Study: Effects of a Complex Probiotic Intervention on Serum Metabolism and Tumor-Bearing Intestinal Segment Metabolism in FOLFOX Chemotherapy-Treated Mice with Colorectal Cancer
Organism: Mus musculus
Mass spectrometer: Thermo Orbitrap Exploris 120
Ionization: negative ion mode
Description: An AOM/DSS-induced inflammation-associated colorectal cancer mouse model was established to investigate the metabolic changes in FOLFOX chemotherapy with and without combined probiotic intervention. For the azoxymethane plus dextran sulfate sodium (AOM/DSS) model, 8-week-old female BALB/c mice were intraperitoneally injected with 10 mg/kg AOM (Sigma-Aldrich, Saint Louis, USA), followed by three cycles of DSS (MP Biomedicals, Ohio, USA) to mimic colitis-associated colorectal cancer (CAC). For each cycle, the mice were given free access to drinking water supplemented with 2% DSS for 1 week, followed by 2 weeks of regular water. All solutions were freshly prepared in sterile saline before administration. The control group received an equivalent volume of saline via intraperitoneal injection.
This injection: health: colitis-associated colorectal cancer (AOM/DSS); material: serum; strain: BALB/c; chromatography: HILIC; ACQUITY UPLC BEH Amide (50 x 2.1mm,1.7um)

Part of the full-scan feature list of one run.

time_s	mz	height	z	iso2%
191	88.040	2.4e5	-	-
191	341.083	1.9e5	1	-
191	173.056	1.6e5	-	-
191	131.046	1.3e5	-	-
191	253.056	4.7e4	-	-
191	413.167	3.9e4	-	-
192	229.082	5.4e4	-	-
192	145.061	2.5e4	-	-
192	379.880	3.2e4	-	-
192	556.885	3.0e4	-	-
193	271.154	8.1e4	-	-
193	170.057	4.3e4	-	-
193	458.908	3.0e4	-	-
193	416.898	2.3e4	-	-
193	318.921	2.2e4	-	-
194	199.097	8.6e4	-	-
194	307.083	3.4e4	-	-
194	200.052	3.3e4	-	-
194	124.984	2.4e4	-	-
195	201.113	1.5e5	-	-
195	324.072	9.7e4	-	-
195	360.931	3.4e4	-	-
195	478.984	2.8e4	-	-
195	181.014	2.2e4	-	-
196	171.066	1.4e5	-	-
196	262.954	6.3e4	-	-
197	246.980	1.3e6	-	-
197	103.040	2.8e5	-	-
198	373.009	1.6e6	-	-
198	127.001	1.4e6	-	-
198	619.017	1.2e6	-	-
198	567.004	9.5e5	-	-
198	291.006	8.9e5	-	-
198	649.006	8.7e5	-	-
198	511.025	7.3e5	-	-
198	402.998	6.7e5	-	-
198	179.055	4.5e5	-	-
199	945.006	1.8e6	-	-
199	1161.492	1.7e6	2	-
199	1038.990	1.2e6	-	-
199	109.445	7.7e5	-	-
199	429.021	6.8e5	-	-
199	904.507	6.7e5	-	-
199	781.502	6.5e5	-	-
199	1187.707	6.3e5	3	-
199	1080.492	6.0e5	-	-
199	401.041	5.2e5	-	-
199	826.014	4.9e5	-	-
199	362.980	4.3e5	-	-
199	715.996	3.8e5	-	-
199	155.032	3.7e5	-	-
199	813.013	3.5e5	-	-
199	97.672	1.6e6	-	-
199	70.449	1.6e6	-	-
199	79.560	1.3e6	-	-
199	592.026	1.2e6	1	-
199	171.027	1.1e6	-	-
199	91.222	1.1e6	-	-
199	106.783	1.0e6	-	-
199	701.020	9.4e5	-	-
199	645.516	8.8e5	-	-
199	99.003	6.5e5	-	-
199	1098.049	6.3e5	-	-
199	1152.718	6.0e5	-	-
199	715.537	5.9e5	-	-
199	115.894	5.8e5	-	-
199	785.013	5.5e5	-	-
199	117.257	5.2e5	-	-
199	499.038	5.1e5	-	-
199	137.759	5.0e5	-	-
199	102.227	4.9e5	-	-
199	95.778	4.9e5	-	-
199	101.024	4.8e5	-	-
199	103.558	4.8e5	-	-
199	93.116	4.5e5	-	-
199	86.667	4.4e5	-	-
199	70.560	4.3e5	-	-
199	554.009	3.6e5	-	-
200	537.015	1.6e6	-	-
200	455.011	1.5e6	-	-
200	82.111	1.4e6	-	-
200	100.334	1.1e6	-	-
200	1097.715	7.3e5	-	-
200	118.557	7.0e5	-	-
200	88.671	6.9e5	-	-
200	417.035	6.5e5	-	-
200	1152.384	6.5e5	-	-
200	908.016	6.1e5	-	-
200	867.015	5.9e5	-	-
200	89.891	5.4e5	-	-
200	82.003	4.9e5	-	-
200	77.555	4.5e5	-	-
200	85.335	4.4e5	-	-
200	73.029	4.0e5	-	-
200	209.003	3.7e5	-	-
200	412.990	3.1e5	-	-
201	1079.490	1.9e6	-	-
201	673.025	1.3e6	1	-
201	1132.471	1.1e6	-	-
201	1160.708	9.6e5	-	-
201	783.023	6.2e5	-	-
201	76.256	3.4e5	-	-
201	307.996	3.1e5	-	-
201	927.465	1.8e6	2	-
201	1131.969	1.7e6	1	-
201	1050.470	1.6e6	-	-
201	72.999	1.5e6	-	-
201	1173.476	1.1e6	2	-
201	1091.470	1.1e6	2	-
201	676.990	9.5e5	2	-
201	942.995	8.8e5	-	-
201	116.972	3.1e5	-	-
202	845.462	1.9e6	2	-
202	635.988	1.8e6	-	-
202	979.945	1.7e6	-	-
202	968.466	1.5e6	-	-
202	938.944	1.5e6	-	-
202	1061.948	1.5e6	-	-
202	575.493	1.4e6	-	-
202	1032.926	1.4e6	-	-
202	1009.468	1.3e6	2	-
202	533.990	1.3e6	-	-
202	1102.949	1.2e6	-	-
202	1114.931	1.2e6	-	-
202	1073.928	1.1e6	-	-
202	1143.952	1.0e6	-	-
202	980.446	9.5e5	-	-
202	1021.448	9.3e5	-	-
202	485.001	9.1e5	-	-
202	811.976	7.8e5	-	-
202	722.459	7.8e5	2	-
202	804.461	7.6e5	2	-
202	1184.952	7.3e5	-	-
202	864.957	6.2e5	-	-
202	1048.960	6.2e5	-	-
202	1103.453	5.8e5	-	-
202	472.002	5.1e5	-	-
202	823.954	4.5e5	-	-
203	647.969	1.6e6	-	-
203	897.943	1.6e6	1	-
203	744.061	1.6e6	-	-
203	688.970	1.5e6	-	-
203	729.972	1.5e6	-	-
203	856.941	1.2e6	2	-
203	774.938	1.2e6	-	-
203	884.953	1.2e6	-	-
203	966.955	1.2e6	-	-
203	815.940	1.1e6	1	-
203	950.924	1.1e6	1	-
203	606.968	1.1e6	-	-
203	628.475	1.1e6	2	-
203	763.459	9.6e5	2	-
203	770.974	8.6e5	-	-
203	939.446	8.2e5	-	-
203	991.926	8.1e5	-	-
203	553.985	8.1e5	-	-
203	898.444	7.3e5	2	-
203	909.923	7.1e5	-	-
203	689.473	6.3e5	-	-
203	389.999	6.1e5	-	-
203	782.953	5.8e5	-	-
203	730.475	5.4e5	-	-
203	595.490	5.3e5	-	-
203	1044.907	5.0e5	-	-
203	636.491	4.7e5	-	-
203	775.439	2.7e5	-	-
203	219.174	2.1e5	-	-
203	252.045	1.8e6	-	-
203	545.970	9.8e5	-	-
203	604.017	9.2e5	-	-
203	639.954	8.8e5	-	-
203	700.951	8.4e5	-	-
203	868.921	7.8e5	1	-
203	538.046	6.8e5	-	-
203	741.953	6.5e5	2	-
203	456.043	6.1e5	-	-
203	733.937	5.2e5	-	-
203	681.457	5.1e5	2	-
203	827.920	4.8e5	-	-
203	1056.889	3.9e5	-	-
203	724.490	3.9e5	-	-
203	607.470	3.8e5	-	-
203	876.936	3.2e5	-	-
203	642.982	3.1e5	-	-
203	463.010	2.4e5	-	-
203	695.468	2.1e5	-	-
204	598.953	1.1e6	1	-
204	802.950	6.1e5	-	-
204	119.016	5.6e5	-	-
204	522.015	5.5e5	-	-
204	810.045	5.4e5	-	-
204	263.096	5.0e5	-	-
204	374.041	4.3e5	-	-
204	659.950	3.2e5	-	-
204	962.906	3.1e5	-	-
204	701.454	2.9e5	-	-
204	103.040	2.9e5	-	-
204	179.037	2.5e5	-	-
204	644.010	2.5e5	-	-
204	753.934	2.4e5	-	-
204	524.966	2.2e5	-	-
204	292.038	1.5e5	-	-
205	376.070	1.8e6	-	-
205	532.981	1.7e6	-	-
205	540.076	1.2e6	-	-
205	294.067	1.1e6	-	-
205	480.055	9.9e5	-	-
205	646.039	9.5e5	-	-
205	622.078	7.8e5	-	-
205	565.967	7.7e5	-	-
205	728.042	7.4e5	-	-
205	234.046	7.3e5	-	-
205	316.049	7.2e5	-	-
205	562.057	7.0e5	-	-
205	398.052	7.0e5	-	-
205	152.043	5.7e5	-	-
205	786.919	4.9e5	1	-
205	720.947	4.1e5	-	-
205	668.021	3.7e5	-	-
205	974.886	2.2e5	-	-
205	1015.888	1.3e5	-	-
205	172.957	1.8e6	-	-
205	450.978	1.4e6	1	-
205	196.993	5.2e5	-	-
205	651.934	3.7e5	-	-
205	745.918	3.4e5	-	-
205	618.948	3.4e5	-	-
205	130.050	2.9e5	-	-
205	557.951	2.8e5	-	-
205	94.980	2.4e5	-	-
205	140.997	2.3e5	-	-
205	610.933	2.2e5	-	-
205	182.031	2.1e5	-	-
205	87.008	1.9e5	-	-
205	75.008	1.8e5	-	-
205	724.914	1.2e5	-	-
205	147.946	1.1e5	-	-
206	368.975	8.5e5	1	-
206	516.950	5.0e5	-	-
206	704.916	4.1e5	-	-
206	638.945	3.5e5	-	-
206	577.947	2.3e5	-	-
206	671.931	2.2e5	-	-
206	798.900	2.1e5	-	-
206	112.985	1.9e5	-	-
206	663.915	1.4e5	-	-
206	630.929	1.4e5	-	-
206	757.897	1.4e5	-	-
206	191.019	1.3e5	-	-
206	851.882	1.3e5	-	-
206	116.928	1.3e5	-	-
206	744.909	1.3e5	-	-
206	122.022	1.1e5	-	-
206	100.009	1.1e5	-	-
206	528.931	1.1e5	-	-
206	716.897	1.0e5	-	-
206	652.436	8.2e4	-	-
206	736.893	8.2e4	-	-
206	998.847	7.9e4	-	-
206	508.965	7.1e4	-	-
206	183.013	6.8e4	-	-
207	286.973	5.5e5	-	-
207	204.970	3.6e5	-	-
207	434.947	3.4e5	-	-
207	622.914	2.6e5	-	-
207	556.942	1.7e5	-	-
207	675.896	1.6e5	-	-
207	569.932	1.6e5	-	-
207	810.881	1.3e5	1	-
207	114.056	1.2e5	-	-
207	683.911	1.0e5	-	-
207	642.910	1.0e5	-	-
207	646.875	9.2e4	-	-
207	157.970	9.1e4	-	-
207	769.879	8.9e4	-	-
207	662.906	8.7e4	-	-
207	100.985	8.5e4	-	-
207	904.864	8.5e4	-	-
207	548.927	8.5e4	-	-
207	132.867	7.1e4	-	-
207	187.108	6.4e4	-	-
207	713.434	5.0e4	-	-
207	220.118	1.2e6	-	-
207	146.082	4.7e5	-	-
207	352.944	2.7e5	-	-
207	302.121	2.2e5	-	-
207	183.027	2.2e5	-	-
207	101.980	2.1e5	-	-
207	123.902	1.9e5	-	-
207	392.937	1.1e5	-	-
207	589.928	1.1e5	-	-
207	540.911	1.1e5	-	-
207	822.861	9.8e4	-	-
207	581.912	9.6e4	-	-
207	863.863	6.7e4	-	-
207	580.903	6.3e4	-	-
207	74.024	4.9e4	-	-
207	112.040	4.0e4	-	-
207	466.953	3.8e4	-	-
208	217.002	7.1e5	1	-
208	280.235	3.6e5	-	-
208	201.025	2.5e5	-	-
208	270.941	1.6e5	-	-
208	474.939	1.3e5	-	-
208	125.899	8.7e4	-	-
208	310.934	8.2e4	-	-
208	227.201	7.8e4	-	-
208	344.957	7.1e4	-	-
208	458.908	5.5e4	-	-
208	376.905	5.3e4	-	-
208	654.890	5.1e4	-	-
208	560.907	3.9e4	-	-
208	361.235	3.8e4	-	-
209	728.877	1.4e5	-	-
209	834.842	7.8e4	-	-
209	695.893	7.4e4	-	-
209	875.844	7.3e4	-	-
209	164.977	6.1e4	-	-
209	781.860	5.4e4	-	-
209	147.962	5.0e4	-	-
209	793.840	4.2e4	-	-
209	203.022	4.2e4	-	-
209	1022.809	4.1e4	-	-
209	717.400	4.1e4	-	-
209	707.872	3.8e4	-	-
209	171.102	3.7e4	-	-
209	174.992	3.6e4	-	-
209	740.858	3.3e4	-	-
209	149.944	2.5e4	-	-
209	131.034	1.1e5	-	-
209	262.954	5.2e4	-	-
209	613.890	4.0e4	-	-
209	321.146	3.9e4	-	-
209	752.838	3.1e4	-	-
209	811.382	2.9e4	-	-
209	590.430	2.7e4	-	-
210	158.043	3.4e4	-	-
210	293.113	3.1e4	-	-
210	164.071	2.2e4	-	-
211	286.059	1.2e6	-	-
211	239.076	6.4e5	-	-
211	179.055	4.4e5	-	-
211	242.051	3.1e5	-	-
211	368.062	2.6e5	-	-
211	578.449	2.5e4	-	-
212	173.081	1.7e5	-	-
212	173.092	1.2e5	-	-
212	341.108	5.0e5	-	-
212	404.103	2.0e5	-	-
212	259.129	4.6e4	-	-
212	146.958	3.8e4	-	-
212	159.029	3.6e4	-	-
212	606.940	2.5e4	-	-
213	121.029	4.3e5	1	-
213	249.996	3.2e5	-	-
213	194.905	1.2e5	-	-
213	146.973	4.0e4	-	-
213	485.067	2.1e4	-	-
215	215.092	4.8e4	-	-
215	614.929	4.1e4	-	-
215	524.994	2.6e4	-	-
215	195.905	2.2e4	-	-
216	217.119	1.1e5	-	-
216	384.949	2.2e4	-	-
216	472.003	2.1e4	-	-
216	225.064	1.2e5	-	-
216	224.023	1.2e5	-	-
216	299.100	1.0e5	-	-
216	971.485	5.2e4	2	-
216	630.958	4.8e4	-	-
216	672.968	3.9e4	-	-
216	162.939	3.4e4	-	-
216	577.969	2.9e4	-	-
216	656.010	2.6e4	-	-
216	970.981	2.5e4	-	-
217	200.053	8.6e4	-	-
217	146.973	3.7e4	-	-
217	173.009	2.6e4	-	-
217	272.882	2.4e4	-	-
217	236.952	2.2e4	-	-
218	159.066	6.4e4	-	-
218	108.093	5.4e4	-	-
219	657.320	2.5e5	-	-
219	150.031	8.0e4	-	-
219	683.021	5.4e4	1	-
219	637.078	2.7e4	-	-
219	167.931	2.7e4	-	-
219	706.982	2.6e4	-	-
219	698.995	2.2e4	-	-
220	118.051	4.5e5	-	-
220	203.028	3.6e5	1	-
220	601.019	5.0e4	-	-
220	743.043	4.6e4	1	-
220	313.930	3.7e4	-	-
220	187.061	3.4e4	-	-
220	146.959	3.3e4	-	-
220	345.068	2.5e4	-	-
220	445.130	2.5e4	-	-
220	266.088	2.1e4	-	-
221	519.016	3.1e4	-	-
